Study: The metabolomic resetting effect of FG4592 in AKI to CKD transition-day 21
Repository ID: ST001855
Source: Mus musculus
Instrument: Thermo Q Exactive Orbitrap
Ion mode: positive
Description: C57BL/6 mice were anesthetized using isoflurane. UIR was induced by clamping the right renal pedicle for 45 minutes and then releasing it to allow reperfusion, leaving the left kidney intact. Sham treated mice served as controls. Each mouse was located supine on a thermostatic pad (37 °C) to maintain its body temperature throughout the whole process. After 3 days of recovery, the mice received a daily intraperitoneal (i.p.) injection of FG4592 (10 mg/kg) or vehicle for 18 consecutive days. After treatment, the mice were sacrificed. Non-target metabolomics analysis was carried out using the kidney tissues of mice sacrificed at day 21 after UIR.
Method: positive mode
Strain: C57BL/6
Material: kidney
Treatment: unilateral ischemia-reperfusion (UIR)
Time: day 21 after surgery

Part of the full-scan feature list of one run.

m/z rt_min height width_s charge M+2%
313.3 0.52 8.1e5 3 - -
275.2 0.52 7.8e5 3 - -
118.0 0.52 6.9e5 3 - -
107.1 0.52 5.3e5 3 - -
219.2 0.52 3.5e5 3 - -
133.0 0.52 3.5e5 7 - -
352.3 0.52 2.0e5 20 - -
132.1 0.53 1.9e6 4 1 -
90.5 0.53 1.2e6 4 - -
120.0 0.53 1.1e6 4 - -
114.1 0.53 1.0e6 15 - -
183.1 0.53 9.2e5 4 - -
187.0 0.53 7.2e5 5 - -
84.1 0.53 6.9e5 4 - -
108.5 0.53 6.1e5 6 - -
150.1 0.53 4.7e5 8 - -
165.1 0.53 3.2e5 5 - -
128.1 0.56 3.7e6 5 - -
115.0 0.56 3.6e6 5 1 -
116.1 0.56 2.4e6 28 - -
112.0 0.56 2.1e6 4 - -
140.0 0.56 1.9e6 4 - -
127.1 0.56 1.8e6 7 - -
144.1 0.56 1.7e6 4 1 -
146.1 0.56 1.4e6 11 1 -
111.0 0.56 9.7e5 8 - -
128.0 0.56 8.2e5 5 - -
196.0 0.56 7.9e5 7 - -
159.0 0.56 6.7e5 4 - -
137.1 0.56 4.6e5 5 - -
153.0 0.56 4.3e5 5 - -
180.1 0.56 3.4e5 5 - -
186.1 0.56 3.3e5 10 - -
162.1 0.56 2.9e5 12 - -
163.0 0.56 2.6e5 7 - -
235.0 0.56 2.3e5 7 - -
187.0 0.56 2.2e5 6 - -
188.1 0.56 2.1e5 9 - -
172.0 0.58 3.4e6 8 1 5
143.0 0.58 2.2e6 17 - -
